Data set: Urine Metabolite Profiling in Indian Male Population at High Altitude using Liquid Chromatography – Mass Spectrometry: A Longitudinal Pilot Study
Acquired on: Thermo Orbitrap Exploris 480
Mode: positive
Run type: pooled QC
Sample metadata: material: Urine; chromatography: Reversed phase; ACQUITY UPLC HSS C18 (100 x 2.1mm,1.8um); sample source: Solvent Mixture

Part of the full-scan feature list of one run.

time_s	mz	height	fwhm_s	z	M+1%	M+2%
301	265.1187	2.1e6	7	-	-	-
301	243.1231	2.0e6	4	-	-	-
301	179.0739	2.0e6	5	-	-	-
301	242.0485	2.0e6	4	-	-	-
301	208.0972	1.9e6	5	-	-	-
301	199.0968	1.9e6	10	-	-	-
301	591.0942	1.9e6	5	-	-	-
302	118.0653	1.8e7	4	1	9	-
302	394.1715	1.4e7	5	1	18	-
302	366.1401	1.2e7	5	1	14	-
302	411.2497	1.0e7	6	1	21	-
302	285.1337	4.2e6	5	-	-	-
302	303.1556	3.3e6	4	-	-	-
302	173.0810	3.2e6	6	-	-	-
302	278.1425	2.6e6	4	-	-	-
302	163.0756	2.0e6	14	-	-	-
302	352.1609	2.0e6	4	-	-	-
303	122.0602	1.1e7	7	1	8	-
303	267.1231	1.0e7	5	1	18	-
303	314.1967	9.8e6	8	1	18	-
303	320.1709	4.6e6	5	1	14	-
303	165.0912	4.5e6	9	-	-	-
303	398.2028	4.4e6	5	-	-	-
303	392.1196	4.0e6	6	-	-	-
303	198.0586	3.3e6	6	-	-	-
303	230.0484	3.1e6	4	-	-	-
303	166.0865	3.0e6	5	-	-	-
303	249.1125	2.6e6	5	-	-	-
303	404.1560	2.5e6	5	-	-	-
303	207.1019	2.2e6	14	-	-	-
303	255.1343	2.0e6	7	-	-	-
303	217.1074	1.9e6	10	-	-	-
303	363.1656	1.9e6	6	-	-	-
304	134.0602	2.0e7	5	1	9	-
304	164.0378	9.5e6	5	-	-	-
304	250.1111	7.2e6	5	-	-	-
304	436.1458	5.4e6	5	-	-	-
304	236.0955	4.7e6	4	-	-	-
304	247.0869	4.2e6	9	-	-	-
304	400.1245	3.1e6	5	-	-	-
304	122.0272	2.8e6	5	-	-	-
304	149.0599	2.6e6	5	-	-	-
304	308.1167	2.6e6	4	-	-	-
304	306.1373	2.4e6	10	-	-	-
304	263.0952	2.3e6	5	-	-	-
304	265.0975	2.3e6	7	-	-	-
305	206.0848	1.2e7	5	-	-	-
305	425.2290	1.1e7	9	1	22	-
305	188.0743	8.4e6	4	-	-	-
305	316.2123	4.2e6	5	-	-	-
305	199.1444	4.2e6	5	-	-	-
305	289.1763	2.2e6	5	-	-	-
305	148.0395	1.9e6	5	-	-	-
305	167.1069	1.9e6	8	-	-	-
306	335.1971	1.9e7	4	1	17	-
306	174.1127	1.4e7	5	-	-	-
306	156.1021	1.4e7	5	-	-	-
306	279.6866	1.2e7	5	2	29	-
306	166.1229	8.9e6	4	-	-	-
306	159.1018	7.2e6	4	-	-	-
306	313.1399	5.6e6	4	-	-	-
306	335.1342	4.5e6	5	-	-	-
306	317.1236	4.4e6	5	-	-	-
306	200.1284	4.2e6	5	-	-	-
306	141.0912	4.1e6	5	-	-	-
306	177.0549	3.9e6	5	-	-	-
306	103.1312	3.6e6	37	-	-	-
306	191.1069	3.3e6	8	-	-	-
306	218.1390	3.1e6	5	-	-	-
306	357.1165	2.7e6	5	-	-	-
306	187.0968	2.6e6	6	-	-	-
306	294.1376	2.3e6	5	-	-	-
306	166.0501	2.2e6	5	-	-	-
306	342.2393	2.2e6	9	-	-	-
306	261.0795	2.1e6	4	-	-	-
306	123.0806	2.1e6	5	-	-	-
306	359.0737	2.1e6	4	-	-	-
306	437.1773	2.0e6	5	-	-	-
306	172.0971	1.9e6	9	-	-	-
306	247.1674	1.9e6	4	-	-	-
307	263.1394	1.5e7	7	1	16	-
307	418.1352	8.3e6	4	1	20	-
307	262.1112	7.8e6	4	-	-	-
307	202.0713	6.4e6	4	-	-	-
307	269.1136	5.7e6	4	-	-	-
307	190.1077	3.7e6	5	-	-	-
307	241.1187	3.6e6	6	-	-	-
307	332.1345	3.4e6	4	-	-	-
307	144.1021	3.0e6	5	-	-	-
307	225.0762	2.9e6	4	-	-	-
307	207.0655	2.1e6	4	-	-	-
308	226.1076	5.8e6	3	-	-	-
308	344.1346	3.3e6	4	-	-	-
308	416.2585	2.6e6	6	-	-	-
308	167.0705	2.4e6	6	-	-	-
308	339.1080	2.4e6	6	-	-	-
308	320.1167	2.3e6	5	-	-	-
308	551.2354	2.2e6	4	-	-	-
308	369.0823	2.1e6	4	-	-	-
309	545.1379	1.1e7	5	1	18	9
309	134.0602	1.0e7	6	-	-	-
309	130.0500	1.0e7	5	-	-	-
309	195.0879	9.2e6	4	-	-	-
309	409.1647	7.5e6	4	1	24	-
309	279.1014	7.2e6	4	-	-	-
309	182.0814	6.3e6	6	-	-	-
309	278.1061	6.3e6	4	-	-	-
309	290.1966	4.2e6	5	-	-	-
309	441.1513	4.0e6	6	-	-	-
309	170.0603	3.7e6	5	-	-	-
309	578.1877	3.6e6	5	-	-	-
309	310.1654	3.1e6	5	-	-	-
309	144.0810	3.0e6	5	1	15	-
309	305.1248	2.7e6	5	-	-	-
309	230.1027	2.7e6	5	-	-	-
309	358.1139	2.6e6	6	-	-	-
309	203.0818	2.5e6	5	-	-	-
309	391.1540	2.3e6	4	1	33	-
309	195.0767	2.0e6	4	-	-	-
310	344.2284	1.3e7	4	-	-	-
310	344.2073	6.6e6	6	1	21	-
310	225.1237	4.7e6	4	-	-	-
310	327.2018	4.6e6	4	-	-	-
310	244.1318	3.9e6	5	-	-	-
310	360.1772	2.7e6	4	-	-	-
310	209.1175	2.5e6	17	-	-	-
310	401.2039	2.4e6	5	-	-	-
310	198.1127	2.1e6	5	-	-	-
310	119.0857	2.1e6	5	-	-	-
310	330.1916	2.1e6	5	-	-	-
310	217.1590	2.1e6	5	-	-	-
311	381.1884	1.1e7	5	-	-	-
311	304.0490	4.1e6	4	-	-	-
311	566.2273	4.0e6	5	1	27	-
311	507.2447	2.9e6	4	-	-	-
312	174.1491	6.9e6	4	-	-	-
312	136.0756	6.8e6	4	-	-	-
312	225.0617	4.9e6	6	-	-	-
312	245.1498	2.4e6	4	-	-	-
312	303.1014	2.3e6	3	-	-	-
313	147.0766	1.7e7	3	-	-	-
313	342.1917	7.7e6	4	-	-	-
313	269.1500	3.1e6	3	-	-	-
313	390.1401	3.0e6	6	-	-	-
313	608.2932	2.0e6	7	-	-	-
314	303.0746	7.2e6	8	-	-	-
314	226.3708	6.4e6	8	-	-	-
314	310.1766	5.4e6	8	-	-	-
314	527.2509	3.1e6	8	-	-	-
314	846.2523	2.5e6	5	1	68	-
315	219.1131	1.5e7	6	1	15	-
315	101.0710	6.7e6	6	-	-	-
315	763.3716	2.5e6	7	-	-	-
315	793.3408	2.4e6	4	-	-	-
315	285.1448	2.2e6	8	-	-	-
316	220.0972	7.2e6	6	-	-	-
316	393.1525	6.0e6	7	-	-	-
316	329.2076	4.7e6	5	-	-	-
316	236.1650	3.8e6	4	-	-	-
317	300.1808	6.3e6	6	-	-	-
317	525.1950	3.3e6	4	-	-	-
317	358.2076	3.0e6	5	-	-	-
317	436.2083	3.0e6	4	-	-	-
318	185.0811	3.8e6	5	-	-	-
318	226.3731	2.8e6	7	-	-	-
318	343.0964	2.6e6	4	-	-	-
319	115.0755	1.2e7	5	-	-	-
319	591.4223	6.2e6	4	-	-	-
319	147.0443	4.0e6	5	-	-	-
319	217.1074	2.7e6	4	-	-	-
319	390.1952	1.9e6	5	-	-	-
320	427.1580	1.5e7	4	1	16	10
320	316.2123	1.4e7	4	1	20	-
320	344.2073	4.7e6	6	-	-	-
320	481.2092	4.4e6	5	1	30	-
320	241.1075	4.0e6	4	-	-	-
320	342.1917	4.0e6	5	-	-	-
320	316.1218	2.9e6	5	-	-	-
320	259.1180	2.6e6	4	-	-	-
320	223.0969	2.0e6	4	-	-	-
321	372.1872	1.7e7	4	1	14	-
321	245.0925	1.0e7	5	-	-	-
321	304.2123	9.8e6	9	1	17	-
321	203.0819	6.3e6	5	-	-	-
321	320.1610	6.1e6	4	-	-	-
321	157.0763	6.1e6	5	-	-	-
321	221.0924	5.9e6	5	-	-	-
321	401.2039	5.4e6	5	-	-	-
321	175.0868	4.5e6	4	-	-	-
321	402.1403	3.7e6	4	-	-	-
321	285.0851	3.6e6	4	-	-	-
321	400.2185	3.4e6	4	-	-	-
321	218.1009	3.1e6	4	-	-	-
321	290.1967	2.5e6	5	-	-	-
321	347.1706	2.3e6	4	-	-	-
321	158.0602	2.1e6	4	-	-	-
321	244.1183	1.9e6	4	-	-	-
321	229.1550	1.4e7	4	-	-	-
321	326.1175	6.0e6	4	-	-	-
321	330.2281	5.2e6	4	-	-	-
